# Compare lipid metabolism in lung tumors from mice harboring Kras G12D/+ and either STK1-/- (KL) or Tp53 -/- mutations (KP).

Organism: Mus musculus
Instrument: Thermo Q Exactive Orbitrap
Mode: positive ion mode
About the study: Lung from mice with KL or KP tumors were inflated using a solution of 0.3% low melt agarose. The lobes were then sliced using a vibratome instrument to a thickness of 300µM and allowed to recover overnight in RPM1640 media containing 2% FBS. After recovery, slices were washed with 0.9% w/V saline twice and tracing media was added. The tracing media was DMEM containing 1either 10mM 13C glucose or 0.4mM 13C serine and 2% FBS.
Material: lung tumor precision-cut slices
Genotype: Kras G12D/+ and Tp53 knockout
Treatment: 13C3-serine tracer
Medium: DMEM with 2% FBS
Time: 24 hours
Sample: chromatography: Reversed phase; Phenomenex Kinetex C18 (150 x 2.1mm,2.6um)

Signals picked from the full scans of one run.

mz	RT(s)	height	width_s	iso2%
618.374	404	8.5e5	6	-
610.407	404	6.9e5	7	-
596.392	405	4.6e6	6	7
679.477	405	1.5e6	5	103
683.490	405	1.4e6	5	55
677.470	405	1.1e6	6	-
532.280	405	9.9e5	7	-
675.463	405	7.9e5	6	-
676.466	405	7.3e5	5	-
691.425	405	2.1e6	5	9
704.390	405	1.4e6	6	-
397.331	405	9.7e5	13	-
678.473	405	9.2e5	5	-
725.482	405	9.1e5	6	8
272.258	406	7.2e5	5	-
445.308	406	9.5e5	5	-
370.331	406	9.5e5	21	-
349.294	407	1.4e6	5	-
348.274	407	7.6e5	6	-
366.321	407	1.3e6	5	-
555.377	407	1.0e6	5	7
502.373	407	9.5e5	6	-
533.284	407	8.1e5	5	-
493.293	408	1.5e6	5	-
511.303	409	1.6e6	5	-
452.277	409	5.5e6	7	3
712.416	409	8.5e5	5	-
622.407	410	3.2e6	13	8
559.324	410	2.7e6	5	5
332.321	410	1.5e6	6	-
542.322	410	5.3e6	6	-
690.434	410	3.5e6	6	-
508.303	410	1.2e6	5	-
490.293	411	7.5e5	5	-
472.342	411	6.9e5	6	-
313.321	411	3.0e6	13	-
566.321	412	5.1e6	6	-
574.339	412	4.8e6	5	5
592.350	412	2.5e6	5	7
454.329	412	1.2e6	5	-
614.332	412	1.1e6	5	-
452.313	412	1.1e6	5	-
590.321	412	1.0e6	6	-
509.337	413	2.4e6	6	4
458.347	413	7.7e5	6	-
322.295	413	7.2e5	6	-
486.349	413	6.9e5	6	-
504.306	413	1.7e6	5	-
652.454	413	9.8e5	5	-
517.330	414	6.3e6	6	4
305.268	414	1.8e6	6	-
539.311	414	8.7e5	5	-
639.386	415	8.5e5	8	-
661.368	415	7.4e5	6	-
467.373	415	1.5e6	8	-
500.275	415	9.6e5	5	-
556.441	415	9.5e5	6	-
412.342	415	9.2e5	9	-
624.423	416	1.5e6	5	7
636.423	416	1.3e6	6	7
692.449	416	1.2e6	6	-
548.274	416	1.0e6	5	-
524.275	417	3.4e6	5	-
361.273	417	1.4e6	5	-
668.413	417	1.3e6	6	-
445.308	418	5.5e6	5	2
348.274	418	2.6e6	5	-
410.266	418	2.5e6	5	-
728.447	418	3.2e6	4	11
311.294	418	2.6e6	5	-
709.475	419	1.6e6	5	10
466.293	419	7.4e5	6	-
512.416	420	1.5e6	5	-
261.242	420	1.3e6	5	-
468.314	420	1.2e6	5	-
326.378	420	6.2e6	9	4
504.334	420	4.2e6	5	3
486.324	420	3.8e6	5	3
332.320	420	1.6e6	6	8
468.368	421	7.4e5	9	-
590.321	421	3.4e6	6	6
582.295	422	1.5e6	6	-
558.295	422	1.2e6	6	-
579.387	422	9.2e5	6	-
603.388	422	1.1e6	6	-
428.316	424	7.0e5	5	-
648.423	424	1.2e6	18	-
650.403	424	7.8e5	11	-
341.305	425	5.0e6	5	3
624.386	425	2.8e6	5	8
601.334	425	1.6e6	5	-
583.323	425	1.1e6	6	-
716.448	425	1.1e6	5	-
694.465	425	2.2e6	5	9
468.389	425	1.9e6	5	-
548.274	425	1.8e6	7	7
368.316	425	1.3e6	8	-
500.274	425	1.1e6	7	-
422.324	426	3.7e6	7	5
524.274	426	4.5e6	9	-
570.355	426	8.1e5	5	-
484.282	427	1.2e6	6	-
638.403	429	7.0e6	6	8
641.412	429	1.0e6	6	-
534.295	430	1.4e6	9	-
555.388	430	1.2e6	7	-
330.246	430	9.3e5	9	-
664.418	430	8.0e5	12	-
508.339	430	2.4e6	9	7
424.363	430	2.0e6	6	-
307.333	432	2.7e6	9	-
450.358	432	2.5e6	7	-
546.355	432	2.4e6	6	6
699.371	432	1.7e6	6	10
439.342	432	1.2e6	6	-
285.242	432	7.6e5	18	-
660.385	432	7.6e5	7	-
652.455	432	2.5e6	6	8
289.323	432	2.1e6	9	-
528.308	433	7.3e5	5	-
300.290	433	7.6e6	8	3
282.279	433	6.6e6	8	3
476.275	433	1.7e6	4	-
313.273	434	2.9e6	6	-
568.361	434	2.0e6	6	-
582.377	434	9.5e5	6	-
436.282	434	7.8e5	7	-
741.515	434	7.2e5	4	-
634.369	434	1.9e6	5	-
674.438	434	1.3e6	6	-
676.416	434	1.2e6	6	-
682.429	434	8.9e5	6	-
648.385	435	4.2e6	5	6
719.533	435	2.4e6	5	13
421.340	435	9.4e5	4	-
351.229	435	5.2e6	5	2
381.336	435	9.6e5	6	-
296.295	435	7.6e5	4	-
329.247	436	1.8e6	5	-
565.313	436	9.4e5	5	-
341.305	436	4.8e6	6	2
570.355	436	4.8e6	4	6
597.386	436	3.9e6	5	5
623.316	436	3.4e6	5	7
417.336	436	1.8e6	5	-
380.337	436	1.6e6	5	-
363.310	436	1.6e6	5	-
652.418	436	1.4e6	6	-
616.358	436	8.9e5	5	-
730.465	437	2.8e6	4	9
504.308	437	7.4e5	5	-
608.392	437	4.3e6	8	-
678.434	437	1.8e6	5	-
666.434	438	1.8e6	9	-
548.295	438	1.0e6	7	-
444.368	439	5.5e6	11	4
529.323	439	4.4e6	6	5
508.302	439	6.9e5	7	-
610.408	439	2.1e6	7	-
511.390	439	1.3e6	6	-
506.373	440	8.3e5	6	-
404.316	440	1.6e6	6	-
513.396	440	9.6e5	6	-
510.385	440	9.2e5	7	-
552.329	440	8.4e5	7	-
478.329	441	1.6e6	5	14
509.383	441	1.5e6	6	-
515.313	441	1.2e6	6	-
508.379	441	1.0e6	6	-
507.375	441	1.0e6	6	-
528.308	442	2.9e6	6	8
534.295	443	4.7e6	8	6
370.331	443	1.2e6	6	-
305.247	443	1.0e6	6	-
322.274	443	5.0e6	5	4
336.311	443	8.9e5	5	-
546.355	444	5.5e6	6	-
315.174	444	3.4e6	5	-
327.229	444	2.0e6	6	-
319.284	444	1.7e6	6	-
448.340	444	1.6e6	6	-
555.388	444	1.7e6	12	-
624.413	444	1.5e6	10	17
495.309	444	9.6e5	6	-
475.297	445	2.2e6	5	12
513.318	445	9.3e5	6	-
336.326	446	3.9e6	7	3
676.416	446	2.4e6	8	-
436.282	446	2.3e6	6	-
285.242	446	1.6e6	7	-
424.282	446	9.7e5	5	-
303.253	446	7.7e5	5	-
476.275	447	5.7e6	7	5
309.349	447	3.0e6	12	-
638.439	447	1.9e6	5	12
504.344	447	1.5e6	5	-
680.450	447	1.5e6	6	17
506.360	447	1.0e6	5	-
510.319	447	9.6e5	5	-
624.423	447	6.9e5	4	-
620.392	447	1.3e6	9	-
706.465	448	8.4e5	6	-
504.308	448	3.2e6	6	7
339.289	448	1.1e6	6	-
409.331	449	1.4e6	5	-
644.389	449	1.1e6	13	-
570.355	449	9.9e5	5	-
423.347	449	7.8e5	6	-
302.305	450	1.3e6	12	-
275.258	450	1.8e6	5	-
639.432	451	8.2e5	5	-
439.303	451	7.1e5	4	-
399.310	451	1.6e6	5	-
690.432	451	1.4e6	7	-
434.347	451	9.6e5	5	-
360.362	452	1.8e6	13	-
462.298	453	3.3e6	6	3
374.303	454	1.6e6	7	-
430.331	454	1.5e6	6	-
411.369	454	1.1e6	6	-
697.475	454	1.4e6	6	21
470.384	455	2.3e6	10	-
716.447	455	2.2e6	6	11
572.371	455	1.8e6	5	7
560.311	455	1.4e6	6	-
476.373	455	3.5e6	6	5
528.308	455	9.6e5	6	-
515.387	456	5.7e6	6	5
344.262	456	2.7e6	12	5
396.347	456	8.9e5	6	-
660.421	456	3.4e6	7	7
641.449	456	1.7e6	5	12
435.347	457	2.3e6	5	-
477.394	457	1.0e6	5	-
417.336	457	7.2e6	6	5
457.329	457	2.3e6	8	5
440.373	457	1.9e6	6	-
646.407	457	1.7e6	6	-
399.325	458	3.1e6	6	5
718.465	458	1.1e6	5	21
379.238	458	8.9e5	5	-
680.413	458	8.7e5	15	-
578.381	459	1.1e6	7	-
587.355	460	8.0e5	6	-
530.324	460	1.5e6	6	-
741.514	460	7.4e5	6	-
653.448	461	7.1e6	10	9
502.290	461	6.4e6	7	4
348.289	461	3.4e6	7	-
548.371	461	1.6e6	5	-
403.305	461	7.3e6	5	-
473.340	461	2.2e6	5	-
353.245	461	2.0e6	6	-
688.499	461	1.7e6	6	9
693.454	461	1.2e6	5	-
453.318	461	7.4e5	5	-
654.434	461	7.0e5	5	-
665.489	461	6.9e5	9	91
707.457	462	2.7e6	6	10
566.381	462	2.2e6	5	6
602.370	462	1.6e6	6	-
720.421	462	1.4e6	7	-
658.405	462	1.1e6	7	-
441.261	462	6.9e5	5	-
620.390	462	7.5e5	5	-
672.421	463	7.6e6	7	7
594.376	463	2.1e6	6	6
676.416	463	1.8e6	5	-
675.430	463	7.0e5	7	84
634.405	463	2.1e6	5	-
536.334	463	1.6e6	5	-
580.397	465	4.4e6	7	6
351.250	465	4.0e6	5	-
301.211	465	2.0e6	8	9
357.240	465	1.2e6	4	-
479.334	465	9.0e5	4	-
464.373	465	8.3e5	6	-
329.268	465	3.2e6	7	-
317.247	465	3.0e6	5	-
594.353	465	1.9e6	5	6
269.247	465	1.5e6	5	-
285.221	465	6.9e5	5	-
572.371	466	6.0e6	5	5
311.258	466	1.1e6	8	-
485.289	466	8.8e5	4	-
518.405	466	7.6e5	8	-
708.480	466	6.9e5	8	16
545.361	466	2.1e6	7	-
482.351	467	2.5e6	2	-
734.496	468	1.6e6	6	-
608.392	468	9.9e5	10	-
537.369	468	6.7e6	6	5
660.423	468	2.6e6	6	-
532.338	468	2.5e6	6	5
518.301	468	1.6e6	5	6
389.268	468	7.8e5	6	-
358.295	468	7.4e5	6	-
514.381	469	1.2e6	6	-
490.389	469	1.1e6	6	8
504.342	469	7.0e6	6	4
532.365	471	2.1e6	5	6
514.355	471	1.6e6	5	-
440.373	471	1.1e6	8	-
554.347	471	7.5e5	5	-
530.324	471	6.1e6	5	-
327.232	471	1.6e6	5	-
556.397	471	7.3e5	6	-
280.263	472	1.5e6	5	-
496.399	473	9.4e5	9	-
570.353	473	9.4e5	7	-
548.371	473	6.6e6	5	4
518.405	473	1.5e6	6	-
552.366	474	9.9e5	5	-
341.247	474	9.5e5	5	-
502.389	474	8.0e5	5	-
468.308	475	3.5e6	6	5
608.429	476	1.5e6	11	-
476.254	476	8.5e5	8	-
263.237	476	7.7e5	7	-
337.274	476	7.4e5	6	-
466.389	477	6.9e6	6	5
355.283	477	1.3e6	8	-
379.284	477	3.0e6	5	-
305.247	478	1.0e6	6	-
462.295	478	9.9e5	8	-
662.439	478	9.5e5	8	-
401.266	479	1.2e6	4	-
377.266	479	7.4e5	5	-
506.324	479	1.4e6	4	-
330.300	479	1.0e6	4	-
327.227	480	2.5e6	3	-
506.361	480	4.9e6	6	3
528.343	481	1.4e6	5	-
722.497	481	8.7e5	11	-
530.358	482	1.3e6	5	-
508.377	482	4.9e6	6	5
730.465	483	7.4e5	10	-
546.353	484	5.5e6	6	5
855.740	485	1.9e6	4	13
686.358	487	2.3e6	5	8
669.331	487	2.3e6	5	9
1086.654	487	7.6e5	4	25
697.362	487	3.2e6	5	7
1290.631	487	1.9e6	4	29
972.481	487	7.9e5	4	-
1295.586	487	7.0e5	4	31
659.287	488	8.2e6	6	6
669.486	488	1.2e6	13	10
758.497	488	1.0e6	6	8
675.261	488	1.0e6	6	7
696.354	488	2.6e6	7	-
686.439	489	7.3e5	6	-
674.439	489	1.0e6	7	-
678.471	490	6.2e6	8	9
796.513	490	8.5e5	6	15
681.480	490	1.1e6	9	15
608.393	491	3.0e6	6	5
504.306	491	2.2e6	6	6
963.642	491	7.9e5	4	19
636.460	492	3.0e6	13	7
732.479	492	2.4e6	6	8
676.417	492	1.9e6	6	8
808.571	492	1.4e6	7	12
625.418	492	1.1e6	7	13
700.453	492	8.6e5	6	-
676.455	493	2.2e6	9	-
566.382	494	1.4e6	6	6
550.387	496	8.0e5	6	-
580.361	496	1.9e6	7	9
1047.735	499	8.0e6	4	18
562.327	499	3.6e6	6	7
1069.717	499	1.8e6	4	20
583.419	499	1.5e6	6	5
828.538	500	8.9e5	13	-
1005.688	502	1.3e6	5	19
1027.670	502	7.2e5	6	26
504.306	504	5.8e6	7	6
703.539	504	5.1e6	7	11
692.487	504	1.2e6	9	8
846.549	504	8.3e5	19	-
520.281	504	7.2e5	6	-
985.624	504	2.7e6	6	20
700.455	504	1.3e6	6	-
504.405	505	3.2e6	6	7
680.450	505	2.2e6	5	8
664.456	506	1.9e6	11	13
523.325	506	2.0e6	6	5
669.332	506	1.9e6	5	9
683.544	507	8.7e5	4	13
550.387	510	3.6e6	6	6
666.472	511	1.8e6	5	10
690.471	511	1.8e6	6	-
543.419	514	2.6e6	5	5
600.403	515	1.2e6	5	9
508.341	516	1.2e6	6	5
685.482	517	8.4e5	6	8
681.481	517	1.3e6	17	-
636.424	523	9.5e5	10	10
732.479	524	2.4e6	6	9
673.590	524	2.2e6	5	13
